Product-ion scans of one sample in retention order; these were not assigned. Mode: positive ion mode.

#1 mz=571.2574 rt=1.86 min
143.0371(5)
185.0474(23)
187.0995(100)
188.1018(8)
201.1154(5)
240.0903(8)
258.1017(5)
268.0846(23)
286.0955(22)
339.1599(6)
357.1689(5)
367.1516(26)
385.1622(21)

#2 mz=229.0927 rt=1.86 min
84.0334(5)
125.0620(50)
126.0634(6)
153.0977(12)
158.0177(7)
181.0887(100)
182.0939(14)
229.0918(33)

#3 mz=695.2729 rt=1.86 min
84.0346(8)
102.0458(15)
104.0441(16)
153.0582(7)
170.0553(7)
171.0695(11)
181.0554(6)
183.1044(6)
188.0674(20)
189.0795(8)
199.0656(10)
203.0963(10)
213.1180(12)
229.1075(21)
231.0885(11)
233.0879(34)
247.1239(8)
254.1037(6)
261.0820(40)
264.0851(7)
282.1031(6)
300.1083(11)
318.1224(9)
348.1146(6)
348.1687(15)
431.1500(23)
435.1974(27)
449.1613(14)
542.1683(6)
550.1941(11)
560.1930(15)
578.2001(29)
579.2061(7)
659.2559(13)
677.2579(12)
695.2729(100)

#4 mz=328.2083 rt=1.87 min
86.0850(40)
116.0596(100)
117.0623(6)
181.0876(5)
185.1539(94)
186.1564(8)
213.1486(52)
214.1538(6)
229.1420(5)

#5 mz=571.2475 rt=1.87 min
143.0335(5)
185.0447(18)
187.0961(100)
188.1000(10)
201.1109(8)
240.0863(9)
258.0962(4)
268.0796(28)
286.0905(17)
339.1509(7)
357.1596(6)
367.1447(31)
368.1485(5)
385.1526(15)

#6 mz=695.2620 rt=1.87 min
102.0458(10)
104.0430(19)
116.0578(9)
140.0585(9)
143.0718(7)
153.0578(11)
158.0676(8)
161.0815(12)
171.0665(26)
183.1019(18)
185.0792(8)
187.0953(12)
188.0618(22)
189.0764(11)
203.0876(14)
213.1086(16)
229.1065(22)
231.0856(13)
233.0852(29)
247.1210(10)
300.1064(14)
318.1137(20)
330.0950(9)
348.1073(12)
348.1581(11)
417.1797(8)
431.1411(21)
435.1904(23)
449.1421(7)
450.1534(11)
550.1960(14)
560.1672(21)
561.1791(12)
578.1868(49)
677.2601(27)
695.2573(100)

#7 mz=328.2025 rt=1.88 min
86.0836(38)
116.0574(95)
117.0604(5)
185.1506(100)
186.1523(9)
213.1441(49)
214.1465(6)

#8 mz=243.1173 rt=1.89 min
84.0295(14)
86.0842(100)
101.0589(5)
120.0704(10)
129.0535(11)
130.0384(7)
130.0529(9)
138.0308(6)
149.0908(5)
152.0802(4)
171.0857(5)
183.0974(5)
193.0588(5)
195.0408(7)
197.1158(72)
198.1202(10)
225.1096(50)

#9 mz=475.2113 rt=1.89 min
84.0320(37)
86.0826(53)
102.0415(42)
104.0410(16)
106.0379(16)
132.0889(13)
133.0459(12)
136.0595(13)
182.0316(11)
183.1356(14)
203.0847(20)
214.1016(21)
215.0864(13)
217.0657(54)
229.0964(12)
229.1359(13)
243.1151(30)
244.0785(15)
244.1208(13)
245.0615(58)
246.0585(16)
247.1108(12)
261.1240(15)
316.1234(30)
326.1143(24)
342.1692(11)
343.1403(30)
343.1776(19)
344.1255(63)
358.1385(16)
375.1527(12)
376.1484(37)
377.1518(16)
439.2014(14)
457.1939(15)
475.2107(100)

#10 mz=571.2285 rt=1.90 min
185.0385(14)
187.0904(100)
188.0922(7)
201.1068(5)
268.0710(14)
286.0793(14)
339.1381(5)
357.1503(7)
367.1323(32)
368.1331(5)
385.1434(17)
386.1433(4)

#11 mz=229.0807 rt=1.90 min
86.0802(9)
110.0549(5)
116.0544(4)
125.0555(30)
153.0875(13)
181.0797(100)
182.0845(6)
212.0194(7)
229.0818(37)

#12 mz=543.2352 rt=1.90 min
115.0715(7)
130.0353(8)
143.1016(10)
198.1054(8)
226.1008(14)
241.0630(6)
244.1069(5)
247.1086(5)
258.0863(13)
259.0715(10)
276.0964(5)
356.1095(5)
373.1427(100)
374.1452(21)
375.1498(4)

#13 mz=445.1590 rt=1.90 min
84.0303(50)
85.0138(8)
86.0788(7)
101.0571(10)
102.0410(58)
110.0542(5)
120.0661(5)
126.0397(6)
129.0492(5)
129.0849(6)
130.0321(35)
142.0711(16)
147.0594(100)
156.0568(5)
169.0818(5)
188.0646(5)
199.0481(6)
213.0652(5)
213.1090(6)
221.0367(5)
226.0949(5)
229.1068(5)
229.1368(5)
240.0604(4)
240.0822(8)
241.0570(10)
247.1038(8)
258.0824(8)
259.0651(5)
281.0924(5)
299.0974(11)
344.1584(6)
346.0830(7)
356.0216(5)
381.1457(5)
443.2185(9)

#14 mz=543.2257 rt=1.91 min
226.0952(15)
258.0834(5)
356.1118(5)
373.1360(100)
374.1396(16)
543.2249(5)

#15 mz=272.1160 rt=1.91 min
84.0282(100)
85.0100(11)
85.0236(11)
86.0817(42)
98.0456(20)
99.0756(21)
102.0372(43)
115.0682(39)
116.0737(8)
120.0594(17)
129.0860(18)
129.9789(8)
130.0316(47)
143.0989(23)
147.0560(9)
148.0409(9)
154.0265(13)
157.9955(11)
171.0943(14)
175.9722(9)
176.0859(11)
195.1358(9)
198.0936(9)
203.0909(9)
212.0010(14)
216.0539(10)
226.0894(21)
227.0900(12)
241.0548(18)
244.1395(9)
245.0549(11)
248.0724(9)
251.1656(13)
258.0824(18)
258.1358(9)
259.0700(12)

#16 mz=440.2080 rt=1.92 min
84.0268(7)
87.0399(11)
98.0459(6)
102.0401(17)
110.0495(6)
116.0538(12)
120.0365(6)
125.0528(18)
129.0834(7)
130.0320(8)
146.0408(6)
167.0648(7)
168.0642(6)
171.0611(12)
183.0938(6)
183.1267(9)
184.0853(18)
196.0388(37)
197.0403(5)
197.1122(7)
200.1216(6)
211.1235(8)
212.0813(43)
213.0635(22)
213.0990(44)
214.1054(8)
230.0870(19)
239.0801(11)
244.1067(6)
310.0926(7)
325.1579(12)
327.1334(36)
328.1386(6)
343.1592(11)
423.1795(9)
440.2083(100)

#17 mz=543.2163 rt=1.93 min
226.0914(13)
258.0782(4)
356.1052(4)
373.1300(100)
374.1319(16)
543.2170(6)

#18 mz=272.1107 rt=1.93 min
75.0390(5)
84.0279(100)
84.0639(5)
85.0109(11)
86.0798(42)
101.0532(5)
102.0225(5)
102.0359(16)
110.0500(4)
114.0751(7)
115.0660(38)
124.1015(5)
130.0113(8)
130.0299(31)
142.0628(5)
143.0983(67)
144.1021(12)
148.0414(17)
154.0869(6)
154.9508(6)
157.0408(5)
165.0810(4)
171.0698(7)
173.0756(6)
176.0807(5)
181.0764(14)
185.0666(5)
199.1049(5)
213.0479(6)
218.0995(5)
226.0900(22)
241.0539(44)
242.0490(4)
251.0526(19)
259.0707(14)
268.1315(14)

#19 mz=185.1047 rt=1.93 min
81.0546(4)
83.0691(4)
86.0799(71)
98.9506(5)
114.0705(13)
125.9681(4)
140.0869(14)
141.0892(7)
157.1165(13)
157.1486(4)
158.1180(7)
185.1051(100)

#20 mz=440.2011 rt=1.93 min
84.0282(6)
86.0786(14)
87.0369(6)
102.0364(7)
116.0536(6)
130.0282(4)
143.0322(4)
147.0925(5)
152.0599(4)
167.0583(15)
169.1077(5)
171.0592(4)
174.0989(3)
183.1235(5)
184.0860(5)
195.0520(6)
196.0361(20)
197.0431(5)
197.1027(7)
200.1175(5)
211.1169(13)
212.0791(19)
213.0607(10)
213.0958(23)
214.0595(6)
229.0903(4)
230.0880(16)
231.0894(4)
245.1380(4)
293.0953(4)
310.1234(4)
325.1508(17)
326.1433(7)
327.1301(36)
413.0889(4)
440.1997(100)

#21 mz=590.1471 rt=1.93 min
84.0276(25)
102.0374(43)
129.0801(22)
130.0298(21)
148.0387(51)
167.0567(95)
173.0699(15)
187.0875(10)
188.0839(7)
199.0816(13)
201.0643(22)
201.0972(7)
215.0578(32)
217.0914(27)
219.0699(66)
220.0705(8)
227.0750(9)
228.0737(7)
229.0836(10)
231.0720(10)
243.0506(20)
312.0802(8)
344.0916(9)
344.1435(33)
345.1476(12)
348.0985(18)
372.0801(100)
373.0835(14)
443.1097(89)
444.1106(10)
522.1566(9)
571.2095(11)
572.1873(9)
587.2380(10)
587.7332(25)
588.2286(12)

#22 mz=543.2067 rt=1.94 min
226.0865(15)
258.0738(6)
356.0991(4)
373.1230(100)
374.1265(17)

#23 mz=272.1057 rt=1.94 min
84.0263(100)
85.0246(9)
86.0311(6)
86.0771(42)
96.0276(6)
100.0784(7)
101.0524(6)
102.0346(26)
102.9257(6)
115.0702(6)
120.0675(7)
130.0284(67)
131.0298(10)
137.0773(8)
143.0947(77)
144.9930(6)
148.0374(15)
149.0366(6)
171.0561(6)
171.0850(16)
180.0777(7)
181.0708(7)
198.0955(14)
210.9830(7)
213.0549(10)
218.0937(6)
226.0490(7)
226.0873(72)
239.0330(6)
240.0404(6)
241.0505(41)
242.0528(13)
254.1042(7)
258.0787(8)
259.0556(9)
268.1367(10)

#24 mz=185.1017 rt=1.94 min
86.0780(96)
112.0926(25)
113.0760(5)
114.0696(15)
128.0338(6)
140.0851(20)
156.9357(6)
157.1115(41)
181.9181(5)
185.1018(100)

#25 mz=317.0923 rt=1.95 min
84.0245(31)
84.0649(9)
86.0788(17)
102.0374(41)
103.0316(9)
116.0502(11)
130.0268(29)
135.0125(6)
136.0532(7)
142.0629(64)
147.0898(8)
148.0357(100)
149.0403(8)
150.0335(8)
159.0880(19)
163.0337(6)
164.0641(6)
170.0292(7)
173.1009(19)
174.0506(9)
175.0581(6)
183.0965(6)
187.0838(8)
192.8893(6)
199.1609(7)
209.0820(9)
217.0642(6)
229.0277(7)
244.1352(10)
262.0714(6)
270.0800(6)
284.0616(6)
286.1299(31)
293.0530(6)
298.0801(7)
315.0291(6)

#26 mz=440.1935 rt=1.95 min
84.0265(6)
86.0778(14)
87.0364(13)
106.0306(5)
115.0632(3)
125.0483(10)
130.0263(9)
143.1003(5)
167.0567(10)
171.0495(7)
171.0916(4)
183.1217(13)
184.0813(11)
195.0495(4)
196.0340(27)
197.0384(4)
200.1111(13)
211.1137(21)
212.0735(34)
213.0567(19)
213.0928(31)
214.0584(4)
214.0992(4)
227.0678(7)
228.0693(4)
230.0835(16)
291.0825(7)
293.0964(5)
325.1447(23)
326.1636(5)
327.1245(61)
328.1225(4)
343.1525(4)
354.1254(8)
423.1639(4)
440.1938(100)

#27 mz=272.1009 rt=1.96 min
84.0245(100)
85.0057(9)
86.0332(4)
86.0767(40)
102.0321(29)
115.0620(37)
121.0776(7)
129.0411(6)
129.0798(5)
130.0257(70)
131.0315(5)
143.0928(75)
144.0911(5)
148.0298(13)
171.0859(13)
172.0904(8)
181.0714(5)
185.0790(4)
194.0907(6)
195.0462(6)
198.0894(12)
218.0917(4)
226.0841(41)
227.0823(5)
237.9510(4)
241.0456(46)
242.0456(6)
242.2736(4)
244.1249(4)
251.0363(9)
258.0699(16)
259.0452(10)
264.0795(4)
268.1205(11)

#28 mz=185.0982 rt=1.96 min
84.0310(8)
85.0147(4)
86.0764(59)
87.0809(15)
99.0273(5)
107.9283(3)
112.0946(15)
114.0682(10)
125.0409(7)
126.0281(7)
131.9511(3)
140.0837(20)
157.1096(15)
161.9432(5)
173.0208(5)
173.9313(5)
181.0948(5)
185.0969(100)

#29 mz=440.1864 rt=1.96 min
86.0770(16)
87.0357(6)
116.0463(8)
125.0409(6)
126.0268(5)
130.0254(6)
139.0660(4)
147.0872(4)
152.0521(4)
153.0384(5)
167.0528(12)
171.0492(9)
183.1143(6)
184.0793(13)
195.0412(5)
196.0271(35)
200.1082(5)
211.1102(19)
212.0693(42)
213.0536(16)
213.0912(36)
215.1001(5)
230.0719(16)
231.0768(5)
280.1344(5)
310.0950(10)
325.1377(16)
326.1269(4)
327.1208(68)
328.1192(10)
341.1314(4)
343.1486(13)
354.1218(8)
355.1151(6)
423.1658(10)
440.1848(100)

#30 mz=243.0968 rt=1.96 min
82.0419(5)
84.0226(18)
86.0761(81)
87.0766(9)
113.0864(5)
158.0659(5)
169.1058(10)
197.0976(100)
198.0980(19)
222.9790(4)
225.0887(68)
226.0685(6)
226.0917(11)
243.0933(17)

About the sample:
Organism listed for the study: Homo sapiens
Mass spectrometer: maXis
Preparation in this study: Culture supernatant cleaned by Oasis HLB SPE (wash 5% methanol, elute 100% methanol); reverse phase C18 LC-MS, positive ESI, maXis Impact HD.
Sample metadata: setting: aerobic; material: culture supernatant; extract: SPE, 100% methanol elution; strain: Campylobacter coli JV20; medium: tryptic soy broth; method: C18 reverse phase, positive ESI, maXis Impact HD
Project: HMP cultures full set
MassIVE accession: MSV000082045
